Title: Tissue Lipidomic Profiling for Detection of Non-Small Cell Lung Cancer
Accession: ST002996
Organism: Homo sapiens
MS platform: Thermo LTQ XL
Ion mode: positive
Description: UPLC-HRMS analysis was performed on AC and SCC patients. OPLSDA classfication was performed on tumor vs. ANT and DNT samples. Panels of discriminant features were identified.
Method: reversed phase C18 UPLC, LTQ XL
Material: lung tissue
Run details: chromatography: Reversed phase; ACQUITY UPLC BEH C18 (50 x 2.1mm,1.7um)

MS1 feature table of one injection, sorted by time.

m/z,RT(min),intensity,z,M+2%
806.501,5.81,1.6e5,1,-
806.488,5.81,1.2e5,1,-
806.661,5.81,9.2e4,1,-
834.525,5.81,6.9e4,1,-
756.491,5.81,6.9e4,-,-
730.606,5.81,6.4e4,1,-
756.476,5.81,5.4e4,-,-
806.445,5.81,4.5e4,3,-
806.327,5.81,3.8e4,-,-
770.682,5.81,3.1e4,1,-
807.458,5.81,3.1e4,-,-
809.238,5.81,2.6e4,-,-
806.752,5.81,2.4e4,-,-
642.629,5.81,2.1e4,-,-
805.572,5.81,2.1e4,-,-
686.474,5.81,1.8e4,-,-
677.559,5.85,2.3e5,1,-
807.599,5.85,2.1e5,1,31
369.351,5.85,2.0e5,1,-
730.511,5.85,1.4e5,-,-
828.548,5.85,1.2e5,1,-
712.491,5.85,1.2e5,1,-
201.645,5.85,9.4e4,-,-
795.515,5.85,8.1e4,1,-
197.162,5.85,7.7e4,-,-
756.619,5.85,6.6e4,-,-
778.536,5.85,5.4e4,1,-
727.576,5.85,4.5e4,1,-
201.896,5.85,4.4e4,-,-
201.770,5.85,4.2e4,-,-
816.552,5.85,4.1e4,1,-
750.567,5.85,4.1e4,-,-
806.208,5.85,3.9e4,2,-
746.512,5.85,3.8e4,1,-
807.739,5.85,3.0e4,-,-
742.650,5.85,3.0e4,-,-
195.243,5.85,2.9e4,-,-
148.060,5.85,2.6e4,-,-
237.091,5.85,2.4e4,-,-
191.788,5.85,2.4e4,-,-
730.664,5.85,2.4e4,-,-
807.809,5.85,1.9e4,-,-
756.583,5.89,1.7e5,1,-
806.510,5.89,1.6e5,1,29
806.620,5.89,1.3e5,-,-
756.504,5.89,7.3e4,-,-
812.540,5.89,6.3e4,-,-
406.329,5.89,4.7e4,-,-
806.454,5.89,4.4e4,3,-
806.724,5.89,3.7e4,1,-
199.088,5.89,3.7e4,-,-
756.646,5.89,3.7e4,-,-
182.637,5.89,3.5e4,-,-
796.348,5.89,2.7e4,-,-
806.369,5.89,2.6e4,3,-
753.522,5.89,2.6e4,-,-
660.500,5.89,2.5e4,-,-
756.664,5.89,2.5e4,-,-
397.753,5.89,2.4e4,-,-
402.373,5.89,2.4e4,-,-
806.530,5.92,1.9e5,1,-
731.577,5.92,5.8e4,-,-
780.503,5.92,4.8e4,1,-
818.566,5.92,4.8e4,-,-
784.562,5.92,4.3e4,-,-
826.540,5.92,3.9e4,-,-
780.615,5.92,3.8e4,-,-
780.486,5.92,3.7e4,1,-
730.628,5.92,3.2e4,-,-
780.652,5.92,2.9e4,-,-
756.406,5.92,2.9e4,-,-
756.454,5.92,2.9e4,1,-
756.697,5.92,2.2e4,-,-
730.649,5.92,2.2e4,-,-
730.689,5.92,2.1e4,-,-
780.427,5.92,2.1e4,-,-
730.404,5.92,2.0e4,-,-
195.392,5.92,2.0e4,-,-
756.519,5.96,1.3e5,-,-
840.573,5.96,1.2e5,1,-
781.589,5.96,8.3e4,-,-
1486.080,5.96,7.7e4,-,-
197.168,5.96,6.8e4,-,-
195.141,5.96,4.3e4,-,-
756.625,5.96,3.9e4,-,-
802.534,5.96,3.8e4,1,-
736.585,5.96,3.3e4,-,-
1488.088,5.96,3.2e4,-,-
756.397,5.96,2.4e4,-,-
756.433,5.96,1.9e4,-,-
780.604,6.00,5.6e4,1,-
816.572,6.00,5.6e4,-,-
881.511,6.00,3.7e4,-,-
780.629,6.00,3.4e4,-,-
780.477,6.00,3.0e4,1,-
712.527,6.04,6.7e4,1,-
814.572,6.04,3.8e4,-,-
738.542,6.04,2.6e4,-,-
721.586,6.07,5.4e4,1,-
689.586,6.07,3.6e4,-,-
907.527,6.07,2.5e4,1,-
782.520,6.11,1.3e5,1,103
782.627,6.11,1.3e5,1,-
782.648,6.11,7.6e4,1,21
782.450,6.11,6.1e4,1,-
1487.086,6.11,5.6e4,-,-
1474.082,6.11,5.4e4,1,58
782.470,6.11,5.2e4,1,-
782.425,6.11,4.5e4,1,-
782.393,6.11,3.6e4,3,-
783.696,6.11,3.4e4,-,-
324.217,6.11,3.0e4,-,-
1472.118,6.11,2.8e4,-,-
783.486,6.11,2.6e4,-,-
782.334,6.11,2.2e4,2,-
782.310,6.11,1.9e4,-,-
100.288,6.15,7.6e4,-,-
783.620,6.15,7.4e4,-,-
195.645,6.15,7.2e4,-,-
197.165,6.15,6.9e4,-,-
436.341,6.15,4.9e4,1,-
273.487,6.15,3.7e4,-,-
195.895,6.15,3.1e4,-,-
171.149,6.15,3.1e4,-,-
373.342,6.15,3.1e4,-,-
782.264,6.15,2.9e4,2,-
782.318,6.15,2.9e4,3,-
240.161,6.15,2.4e4,-,-
212.149,6.15,2.2e4,-,-
195.770,6.15,2.2e4,-,-
782.277,6.15,2.0e4,-,-
783.708,6.15,2.0e4,-,-
429.595,6.15,2.0e4,-,-
804.549,6.18,1.7e5,1,-
279.159,6.18,1.1e5,1,-
782.458,6.18,7.5e4,1,-
782.492,6.18,6.3e4,-,-
810.598,6.18,4.2e4,1,-
782.433,6.18,4.0e4,1,-
783.679,6.18,3.2e4,-,-
782.385,6.18,3.0e4,3,-
782.359,6.18,2.5e4,3,-
786.592,6.18,2.3e4,-,-
782.300,6.18,2.2e4,2,-
783.770,6.18,2.1e4,-,-
782.846,6.18,1.8e4,-,-
783.853,6.18,1.8e4,-,-
882.598,6.22,1.7e5,1,16
196.154,6.22,1.1e5,-,-
782.416,6.22,3.3e4,3,-
116.143,6.22,3.2e4,-,-
664.526,6.22,2.4e4,-,-
624.417,6.22,2.3e4,-,-
782.285,6.22,1.9e4,2,-
810.526,6.26,2.3e5,1,-
715.510,6.26,3.2e4,-,-
784.537,6.26,3.0e4,-,-
857.511,6.26,2.4e4,-,-
782.782,6.26,2.3e4,-,-
885.548,6.26,2.1e4,-,-
212.130,6.26,1.9e4,-,-
784.622,6.26,1.9e4,-,-
715.574,6.30,1.5e5,1,14
738.526,6.30,9.6e4,1,-
1192.800,6.30,7.2e4,1,-
782.367,6.30,2.9e4,2,-
852.518,6.30,2.4e4,-,-
274.274,6.30,2.1e4,-,-
740.559,6.33,2.2e5,1,10
928.588,6.33,1.3e5,1,10
714.543,6.33,9.6e4,1,-
734.496,6.33,3.9e4,1,-
817.578,6.33,3.9e4,-,-
575.502,6.33,3.5e4,-,-
586.438,6.33,2.7e4,-,-
329.288,6.33,1.9e4,-,-
636.495,6.37,6.3e4,1,-
861.547,6.37,5.4e4,-,-
835.530,6.37,4.7e4,1,-
1244.781,6.41,1.2e5,1,28
766.574,6.41,8.5e4,-,-
601.518,6.41,3.1e4,-,-
914.573,6.41,3.1e4,-,-
883.528,6.41,2.6e4,-,-
132.760,6.44,2.0e5,-,-
132.871,6.44,1.6e5,-,-
1222.847,6.44,1.3e5,1,35
1227.754,6.44,1.2e5,1,28
756.494,6.44,7.5e4,1,-
1226.803,6.44,2.8e4,-,-
688.490,6.44,2.3e4,1,-
756.425,6.44,2.3e4,1,-
756.713,6.44,2.1e4,-,-
822.600,6.44,2.0e4,-,-
778.534,6.48,1.0e5,1,-
772.526,6.48,8.3e4,1,-
189.141,6.48,5.2e4,-,-
430.381,6.48,3.4e4,-,-
757.510,6.48,3.3e4,-,-
862.551,6.48,2.5e4,-,-
